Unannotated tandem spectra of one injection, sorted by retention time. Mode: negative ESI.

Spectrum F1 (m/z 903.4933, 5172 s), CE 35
506.4589:227 593.2615:888 667.8698:201 709.7855:515 771.3498:543 787.4256:230 824.7135:200 832.9881:293 835.0856:214 838.6943:263 842.5009:421 843.8355:277 856.7310:999 857.3719:530 858.6714:490 865.7570:832 884.7405:550 885.6325:524

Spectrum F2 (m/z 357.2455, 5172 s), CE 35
171.0166:20 173.2176:21 187.0849:23 201.1905:21 213.1712:30 229.1062:21 241.2528:31 243.1904:38 257.0988:38 271.2415:36 285.2908:53 297.0885:53 299.2487:44 311.2613:21 313.1746:37 315.2220:44 339.2562:999 341.2421:104

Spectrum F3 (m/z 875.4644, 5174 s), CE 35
287.1484:65 325.1762:102 369.0953:77 551.6634:92 622.3875:55 625.6219:103 689.2041:70 695.6428:125 696.6063:79 729.9349:43 777.8398:44 804.7472:50 816.9584:74 818.6160:72 823.9134:45 829.2490:999 853.1534:46 858.2968:72

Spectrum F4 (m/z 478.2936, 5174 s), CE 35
196.0754:22 281.2710:999 461.4149:28

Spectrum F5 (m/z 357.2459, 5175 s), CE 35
171.0657:22 185.1077:25 187.1434:22 201.1160:29 215.1322:25 229.1241:32 241.1782:22 243.1746:29 257.0872:31 259.2932:25 271.3193:52 273.1306:26 287.3541:19 299.2980:56 313.2222:56 323.3768:86 339.2560:999 341.3573:100

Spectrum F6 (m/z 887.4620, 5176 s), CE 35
379.2059:201 455.3366:358 480.2250:241 556.6456:284 574.2149:303 588.5105:172 626.4516:265 672.3655:170 695.0560:530 745.7835:880 791.2300:495 795.8824:163 821.2846:245 855.8306:245 859.7292:999 860.5791:397 871.0818:207 878.4529:399

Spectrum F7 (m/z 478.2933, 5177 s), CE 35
196.1248:18 281.2690:999 433.6606:10

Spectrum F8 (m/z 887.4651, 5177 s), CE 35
257.2386:256 307.2865:141 529.5386:384 557.2960:444 599.2134:293 625.6473:148 665.0837:673 794.6677:366 803.8671:148 833.0538:421 841.6323:999 842.6176:628 845.1336:197 851.5615:249 859.9836:365 869.1475:454 869.8039:390 887.4704:619

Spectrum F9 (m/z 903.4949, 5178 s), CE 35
326.3774:156 417.3391:55 453.2084:214 621.5521:289 647.5365:55 653.0311:146 767.5887:131 780.2108:109 799.2803:326 813.5756:174 815.2809:114 857.0751:999 859.6334:78 867.6324:102 883.1623:148 884.7740:640 885.4470:458

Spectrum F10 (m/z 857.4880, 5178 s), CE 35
339.1034:389 440.4041:234 483.1401:221 499.2311:177 555.5532:333 606.6136:220 626.9648:460 692.8117:347 721.6143:229 725.5643:234 741.5826:266 802.9548:362 810.8994:355 811.7322:363 813.6198:437 821.6179:999 835.8962:304 839.3004:514

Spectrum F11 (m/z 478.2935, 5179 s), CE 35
195.9714:12 214.1522:11 281.2989:999 459.4358:10

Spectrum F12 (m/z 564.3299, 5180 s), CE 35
269.0272:76 270.1362:155 391.4602:10 432.1499:41 469.1173:11 478.5472:13 480.2182:13 504.3459:999 520.3818:19 546.6186:14

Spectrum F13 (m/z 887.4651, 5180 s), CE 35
310.7122:414 565.5521:999 601.2451:308 605.5389:247 616.6668:364 620.5620:616 657.2570:255 709.1738:330 717.3101:313 799.4139:692 824.3963:377 827.4601:247 833.6471:460 841.2974:486 851.3571:301 855.7150:888 863.9139:363 869.4014:907

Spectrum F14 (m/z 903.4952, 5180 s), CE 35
433.2260:361 549.3469:219 583.4688:190 601.9356:100 608.2980:285 610.1212:137 641.4556:116 651.4396:265 686.6214:121 701.3246:76 741.8028:209 807.4589:193 857.3586:235 859.9119:184 865.9023:151 872.6741:164 875.6291:80 885.6324:999

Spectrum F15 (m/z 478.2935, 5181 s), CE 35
196.0361:22 214.1582:16 281.2780:999

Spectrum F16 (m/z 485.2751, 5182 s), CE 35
242.1081:97 249.1959:346 255.7953:187 339.2960:145 389.1946:149 401.3510:132 425.2367:207 427.3279:120 428.4617:305 429.4288:746 438.9510:457 441.1949:275 447.3743:125 455.4762:124 456.3904:98 467.0594:122 469.4082:999 470.5171:492

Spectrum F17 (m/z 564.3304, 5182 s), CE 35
269.1628:104 270.1495:169 271.1664:11 312.0298:14 343.3173:16 391.1876:18 431.2611:12 432.3278:45 433.1718:17 504.4540:999 518.1785:22 550.0469:17

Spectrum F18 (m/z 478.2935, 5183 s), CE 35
196.0893:18 214.0468:16 281.2921:999 282.2898:210 433.2341:13

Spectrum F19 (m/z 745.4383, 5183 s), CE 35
281.0530:117 295.3235:542 405.4602:100 409.1851:81 489.5406:131 508.7741:381 509.4601:578 543.5219:188 569.5965:98 612.4844:126 613.1917:220 621.3613:89 663.5753:231 680.9561:999 691.0742:123 702.1636:81 708.9570:423 727.5499:505

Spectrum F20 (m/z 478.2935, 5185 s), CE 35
196.1061:18 214.0769:15 281.3038:999 282.3042:201

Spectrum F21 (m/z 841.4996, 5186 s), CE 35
269.1918:216 277.2143:124 379.2008:428 397.1340:375 420.9034:405 501.1351:94 528.9149:257 543.0434:100 563.2709:758 565.5313:87 581.2739:384 657.3293:999 671.5847:123 675.4698:436 795.1097:222 805.4109:385 813.3901:529 832.8478:114

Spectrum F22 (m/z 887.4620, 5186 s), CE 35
379.2897:134 487.3539:107 570.4130:196 610.6303:98 664.6605:86 702.5954:97 781.1532:346 783.4562:162 826.8621:542 828.4466:219 833.2497:178 841.4964:243 842.2460:775 852.7487:92 856.8931:216 866.0027:999 869.7013:422 873.9040:277

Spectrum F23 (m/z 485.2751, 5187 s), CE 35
280.2614:528 346.9056:77 358.7255:58 365.2889:197 386.3920:60 389.3145:80 428.3426:127 429.4365:356 430.1305:76 439.2239:514 441.2960:373 449.3183:55 465.2188:60 466.2872:77 467.2997:307 469.1427:999 470.5336:739 471.5425:284

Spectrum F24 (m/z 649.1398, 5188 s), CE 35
251.0361:71 308.8981:54 310.3025:108 335.2888:134 409.2081:42 513.2727:53 555.4692:63 589.4855:59 591.4169:45 605.2239:999 605.8243:66 609.8746:47 616.6431:53 626.0060:52 630.2858:106 631.4040:200 632.2068:72 640.3145:65

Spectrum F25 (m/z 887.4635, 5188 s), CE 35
369.1259:216 556.4805:859 557.4598:82 563.3391:275 582.1321:149 596.0729:115 625.3821:579 631.3066:96 727.0573:74 731.4297:321 773.2100:241 780.9166:293 830.4039:142 831.9716:146 842.1089:999 852.4870:242 869.7125:227 870.5602:247

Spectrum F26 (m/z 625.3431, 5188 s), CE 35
208.9902:53 226.1163:31 372.2917:30 417.7141:108 453.3559:40 483.0898:57 506.2229:181 520.5352:54 538.2999:549 539.3946:599 542.0604:83 551.3515:74 579.3713:999 581.4785:43 593.2065:554 607.5149:184 609.5377:50 611.1147:59

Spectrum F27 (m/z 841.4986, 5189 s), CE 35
277.2484:611 379.3295:867 397.1843:243 563.1975:999 567.4351:344 581.3251:607 657.2834:199 675.3669:357 684.6280:330 724.7465:206 737.3329:338 755.5938:266 757.1926:261 781.7444:260 787.1944:287 794.9740:216 805.8156:238 823.4420:930

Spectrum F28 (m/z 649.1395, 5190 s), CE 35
253.0783:49 291.9230:37 465.4557:29 471.1356:47 479.3570:29 564.3941:106 565.2714:32 575.8715:54 581.3266:35 593.4420:34 601.9738:27 603.5062:53 604.6912:85 605.3550:999 612.7452:54 617.1920:42 626.5720:30 631.1837:119

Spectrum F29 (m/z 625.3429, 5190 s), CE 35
255.2943:81 276.9189:59 352.0658:90 427.6897:81 447.5200:57 506.3057:234 517.2104:152 520.7320:82 528.2173:56 538.2001:999 540.5491:82 563.3306:147 579.2318:945 581.5546:198 593.2675:243 594.4683:152 606.5406:132 607.4138:238

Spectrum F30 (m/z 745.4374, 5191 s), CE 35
279.1439:583 295.3264:290 400.7554:167 405.4052:122 414.0989:403 478.1401:135 508.2372:302 509.4523:999 579.1469:156 588.4014:149 627.5631:181 642.9828:122 645.2349:139 681.0891:965 699.4608:236 701.1219:153 727.6078:512 736.4745:421

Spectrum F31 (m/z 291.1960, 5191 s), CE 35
125.0592:58 138.8922:37 171.0296:69 183.1880:44 185.1025:774 195.2287:58 197.1069:138 203.2323:28 205.2334:33 209.0297:66 219.0108:33 229.2572:34 245.0422:63 247.1737:405 255.1591:33 263.0537:52 273.1614:999 275.0895:71

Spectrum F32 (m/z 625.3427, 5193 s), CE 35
303.2278:59 313.0928:126 342.8035:154 371.3957:111 385.2196:62 399.9857:76 506.0272:196 538.4460:226 539.3540:303 557.0937:83 561.3914:61 571.3861:56 578.3172:151 579.4020:999 593.3138:199 602.1276:139 606.5740:131 616.7987:78

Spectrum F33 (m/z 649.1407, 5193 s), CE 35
285.3133:36 299.2597:27 363.4437:24 369.3868:80 392.4459:35 403.2401:26 414.3074:49 425.2379:28 474.9355:58 475.6710:23 537.6273:28 585.3107:29 605.2358:999 612.3543:56 613.0777:70 619.8453:56 630.5562:71 631.9190:29

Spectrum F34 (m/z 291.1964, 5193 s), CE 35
125.0178:73 141.1837:43 165.0769:32 171.1205:142 185.0623:999 193.1353:92 197.1256:219 199.0746:28 209.1725:134 211.1803:23 223.2831:31 245.0711:62 247.1736:408 249.2729:45 255.1362:52 271.0677:43 273.2262:896 275.1185:113

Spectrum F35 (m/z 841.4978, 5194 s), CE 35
397.2110:999 543.5154:101 563.1973:580 581.3182:394 657.1450:224 667.5665:125 673.9758:132 675.4026:652 690.5781:203 705.6398:124 721.3182:146 730.8470:98 757.1088:356 767.2265:243 782.4144:120 795.2172:153 822.7885:454 823.5433:185

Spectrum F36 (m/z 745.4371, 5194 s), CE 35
280.2365:73 281.1395:80 386.6867:165 415.4902:299 467.3940:86 507.3062:122 509.3478:710 613.1689:158 681.0225:999 698.8431:348 701.3218:200 705.9205:76 709.2849:64 718.6728:70 726.9037:162 727.8019:245 730.3506:186 741.5945:65

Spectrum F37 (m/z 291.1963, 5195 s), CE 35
94.8951:15 123.1643:15 125.0700:64 146.9976:38 171.0598:76 177.1097:22 185.1052:999 197.1329:188 207.0175:18 209.1937:71 211.2035:32 221.1891:22 223.0591:21 229.0505:25 245.1858:43 247.1889:297 255.2171:19 273.1913:680

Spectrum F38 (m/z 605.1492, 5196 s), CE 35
269.0648:999 283.2834:10 297.0540:19 310.9941:48 443.2745:77 447.0738:23 455.1533:14 473.1645:276 474.3419:13 527.6370:11 538.0042:17 545.2584:395 558.4650:71 561.4994:13 563.2668:632 571.5209:11 586.4536:21 587.7140:23

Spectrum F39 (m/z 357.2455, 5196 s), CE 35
184.9454:46 200.9537:25 215.1269:31 229.1451:43 243.1768:16 255.2738:18 257.3013:28 269.1082:34 271.2726:31 285.2324:52 297.2433:45 299.3262:72 311.1823:34 313.2677:38 315.2495:31 323.1972:61 339.2773:999 341.3524:126

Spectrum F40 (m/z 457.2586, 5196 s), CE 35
145.0606:999 162.9918:120 231.0122:25 311.3183:93 331.1945:22 351.3027:35 355.4056:23 356.4340:36 387.2589:35 392.9491:41 395.3468:42 411.4241:156 413.4402:257 419.3228:28 421.1406:58 438.6867:28 439.3311:120 447.2590:35

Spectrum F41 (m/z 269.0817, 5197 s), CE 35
148.9368:44 183.0925:34 197.1133:42 201.0804:345 202.0337:44 209.0676:43 214.1009:582 223.1285:186 225.2787:295 226.1545:50 227.1951:61 228.1501:50 239.2048:70 241.2534:48 251.3097:167 253.1827:112 254.1884:999 255.0286:39

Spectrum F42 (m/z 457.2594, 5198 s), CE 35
145.0170:999 217.1312:19 239.0641:28 291.1876:25 311.2923:190 332.2116:19 341.0497:39 360.4361:24 367.0194:23 369.4544:32 393.1292:33 411.2812:120 413.3391:416 420.9307:58 422.3711:44 434.8930:22 438.4672:85 439.2913:136

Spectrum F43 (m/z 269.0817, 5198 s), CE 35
149.0090:52 150.9140:40 183.1592:38 197.1411:62 201.0952:462 210.0890:99 214.0029:604 215.0434:54 223.0574:272 225.1645:390 225.9931:106 227.0290:86 240.9442:83 251.2642:224 253.2396:107 254.1122:999 265.2384:46 269.0832:413

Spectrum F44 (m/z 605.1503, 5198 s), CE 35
269.0929:999 270.1070:31 297.3300:62 311.2017:22 370.2614:21 443.3809:130 455.2211:20 473.1498:312 474.0751:18 509.2128:37 518.4709:18 545.3210:333 558.2201:84 560.1171:12 561.4806:55 563.3300:645 586.3046:19 587.6122:69

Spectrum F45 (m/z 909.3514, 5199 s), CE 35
267.1904:263 427.2335:425 550.2399:319 639.1841:403 653.3984:277 683.2750:209 717.6212:167 732.5317:450 750.1557:510 763.3939:395 791.5604:170 810.4440:487 825.1205:896 864.1542:916 885.8321:362 886.8179:154 890.7015:443 891.4197:999

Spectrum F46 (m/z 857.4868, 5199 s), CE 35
397.2571:162 561.3681:277 577.1909:163 596.9592:222 624.6115:176 711.3981:544 721.2335:224 722.2865:249 728.7074:202 763.3011:175 769.9277:292 793.6013:274 796.6141:390 797.6414:253 810.5709:999 811.5919:162 813.5004:280 827.6176:226

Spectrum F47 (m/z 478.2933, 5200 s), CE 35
196.1313:14 214.0637:10 281.3040:999

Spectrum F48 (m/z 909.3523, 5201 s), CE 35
497.2593:224 610.6025:290 662.6133:703 727.0930:221 728.3591:787 747.3924:163 780.6949:223 819.5417:430 824.8284:218 845.0900:264 863.1821:264 865.8288:216 872.4141:999 873.6470:495 878.5311:285 890.5904:152 891.6317:503 902.8242:309

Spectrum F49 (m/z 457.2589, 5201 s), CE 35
145.0206:999 162.9146:57 292.9254:13 311.3522:118 351.2931:23 372.9888:13 377.4258:22 393.1831:43 396.3517:13 400.2639:17 410.4957:16 411.3199:119 413.2981:223 421.3383:15 429.6574:23 439.3473:187 440.2793:28 442.3521:12

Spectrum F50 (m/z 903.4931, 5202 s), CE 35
448.9812:167 459.3665:216 461.4073:174 469.7071:196 587.1143:155 591.3718:484 645.4420:333 683.8372:253 689.8361:275 752.1220:347 819.4847:259 839.3845:999 857.1006:993 857.7814:846 869.5485:188 876.6657:528 885.2541:513 888.8857:271

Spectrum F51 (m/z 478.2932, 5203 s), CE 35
196.0147:16 214.1077:10 281.2954:999

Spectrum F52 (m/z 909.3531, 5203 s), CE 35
453.4182:116 609.4905:173 613.1537:188 636.2228:132 659.5981:116 685.4012:121 728.4062:384 730.0193:184 742.7160:457 775.5449:314 789.3797:531 828.8309:386 862.8884:999 872.5000:318 890.7732:427 891.6851:160 892.4821:306 901.1115:145

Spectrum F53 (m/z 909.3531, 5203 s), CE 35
353.2199:422 373.1646:201 405.4810:109 454.1824:122 586.2745:106 612.6613:102 659.5144:164 695.4953:171 714.1774:407 733.4429:206 775.5780:151 795.5877:123 841.4868:196 846.2787:148 866.8610:368 872.4747:463 891.5175:196 892.9863:999

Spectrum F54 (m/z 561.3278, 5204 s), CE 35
205.1712:45 247.0268:34 253.1494:83 279.2475:646 345.4180:73 365.1752:63 405.2897:39 427.4099:33 467.3769:57 472.9935:36 476.9009:52 503.0192:40 515.1633:999 522.1462:51 531.1558:43 540.8475:34 543.5107:76 544.1666:48

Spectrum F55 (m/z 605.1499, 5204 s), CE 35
269.1158:988 270.1905:13 293.1464:15 297.3617:58 311.0780:44 414.3105:17 443.2508:50 455.3631:28 473.2857:504 492.1072:17 509.3011:20 512.8032:16 545.3600:388 551.2740:23 558.2438:15 561.3934:18 563.2385:999 587.1685:61

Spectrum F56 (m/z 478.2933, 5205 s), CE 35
196.1084:13 214.0140:13 281.2832:999

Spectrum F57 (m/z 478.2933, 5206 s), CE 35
196.0338:19 214.0819:12 281.2973:999 282.3740:175

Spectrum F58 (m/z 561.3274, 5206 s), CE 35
215.9106:16 253.1940:122 265.0009:27 279.3098:457 291.3524:20 315.2678:22 345.1953:36 346.2751:51 388.3061:16 415.2699:18 436.5295:20 487.7372:19 492.7797:25 515.2375:999 519.3433:15 526.3362:31 543.3278:63 545.2260:18

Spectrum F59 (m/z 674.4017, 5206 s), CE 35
215.0855:703 279.2982:999 309.3657:14 387.0936:19 394.1633:29 412.2424:17 476.4167:375 527.5251:22 581.6979:28 584.1202:36 598.5294:27 615.4665:13 628.3480:113 630.4687:59 638.2637:13 650.5637:70 656.3417:90 657.2083:47

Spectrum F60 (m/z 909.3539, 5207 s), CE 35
277.0443:167 442.9996:159 489.5370:191 554.4595:784 587.3889:178 626.9701:707 696.0757:144 706.4839:151 767.7668:423 820.7276:913 830.5773:999 846.4501:193 850.7213:327 855.1110:881 863.2631:918 865.2769:346 866.4504:732 891.5001:470

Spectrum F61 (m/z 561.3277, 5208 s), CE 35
235.2113:10 253.1361:81 279.2899:606 346.0924:52 397.1223:37 405.0228:12 423.1890:16 464.3848:10 489.3934:22 507.3602:20 515.1690:999 516.3026:33 517.4807:36 521.9977:11 541.2385:46 543.5229:117 557.4327:16

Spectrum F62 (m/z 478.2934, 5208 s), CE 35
196.1634:17 214.1358:11 281.2826:999 282.3271:220

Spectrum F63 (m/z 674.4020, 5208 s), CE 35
215.1048:958 228.9289:15 257.0034:20 261.2834:16 279.3362:999 382.3352:17 411.4698:19 458.4608:39 476.3264:335 522.8083:24 561.4426:20 612.8018:23 615.6965:34 627.7203:61 628.6385:34 630.2080:50 638.2992:17 646.6322:24

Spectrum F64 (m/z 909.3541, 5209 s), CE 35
423.3400:337 511.8041:125 538.4445:215 550.7331:126 615.4272:141 668.2900:260 729.6978:104 757.7101:150 766.0379:223 776.1188:127 778.2856:256 797.9837:486 842.9689:113 850.2343:103 852.8203:141 882.8460:120 891.8091:219 895.4232:999

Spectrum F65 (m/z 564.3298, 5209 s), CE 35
253.2212:18 269.1105:162 270.0953:275 270.8455:19 431.7211:67 432.3233:76 437.1406:11 478.1932:15 479.1754:13 504.3811:999 518.2997:11 519.8162:23 520.9389:13 546.4741:18 547.2134:23

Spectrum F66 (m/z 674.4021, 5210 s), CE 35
215.1247:999 279.3501:906 394.0328:29 403.4033:18 414.1765:25 458.3807:20 475.8076:60 476.4249:284 517.3839:24 598.3519:37 606.3892:24 612.2788:36 614.2665:46 628.2485:130 630.6812:32 656.2924:45 656.8997:29 657.5298:25

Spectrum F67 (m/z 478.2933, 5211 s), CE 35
196.1005:14 214.1387:15 281.2967:999 282.3649:198

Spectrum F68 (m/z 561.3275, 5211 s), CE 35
236.1300:27 253.1766:32 268.2903:56 269.1669:999 311.1871:60 401.3947:31 413.1740:51 430.8127:31 431.4232:106 443.1255:57 459.0902:23 478.4512:288 502.2001:27 515.4911:49 516.2507:575 518.4675:33 544.2797:63 545.2849:31

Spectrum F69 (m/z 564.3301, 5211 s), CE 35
255.3000:25 269.0615:158 270.1024:266 271.1396:56 311.3776:18 351.2849:13 391.4251:24 432.3657:56 502.6572:35 504.4366:999 518.3575:16 546.1336:22

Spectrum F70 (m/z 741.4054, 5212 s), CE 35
275.0407:340 279.3224:487 280.2264:999 413.2854:255 430.9382:234 477.4272:295 604.5518:227 619.6039:185 657.0437:371 673.0899:217 694.8995:338 695.6833:243 702.7943:170 703.5200:188 705.5505:648 722.6595:237 723.3271:215 724.6217:234

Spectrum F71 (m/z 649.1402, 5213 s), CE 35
249.1942:34 275.0211:31 280.2722:41 337.3781:46 350.1886:31 391.3754:27 395.0576:35 479.2548:31 484.3829:27 488.2102:23 503.5725:24 545.3475:27 594.7805:28 600.7523:38 603.0456:66 605.1901:999 612.5123:29 631.3339:89

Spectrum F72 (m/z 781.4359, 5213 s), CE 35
420.1832:190 451.5131:204 503.1830:267 607.5965:167 625.4717:485 647.4085:344 658.8057:276 697.5562:266 701.6645:192 717.1579:381 731.5009:214 734.9859:665 736.1063:192 737.4948:584 749.3512:208 762.5078:166 763.7407:999 764.4468:165

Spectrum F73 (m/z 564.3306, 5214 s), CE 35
255.2147:11 269.0053:276 270.1389:271 325.1263:15 410.1596:13 432.3262:58 433.3575:14 444.4161:30 480.3312:26 487.8894:13 490.6933:26 501.5210:12 504.4359:999 520.3602:29 528.1515:18 545.4575:23 546.5107:14 561.6967:14

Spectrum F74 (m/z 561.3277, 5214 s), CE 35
227.1055:28 253.2049:24 254.1584:19 269.0985:999 338.2604:29 341.1940:28 413.2277:20 426.3198:28 431.2719:183 443.2333:33 478.3179:266 488.2308:13 515.5652:85 516.2562:535 525.6758:25 526.3303:28 543.3923:19 544.2505:11

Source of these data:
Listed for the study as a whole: Petroselinum crispum, blank sample
MS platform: LTQ-FT (Thermo Fisher Scientific)
Sample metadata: tissue: shoot; cultivar: Paramount; treatment: cultivation shelf grown, 34S labeled; organism: Petroselinum crispum
Project: LC-MS analysis of parsley
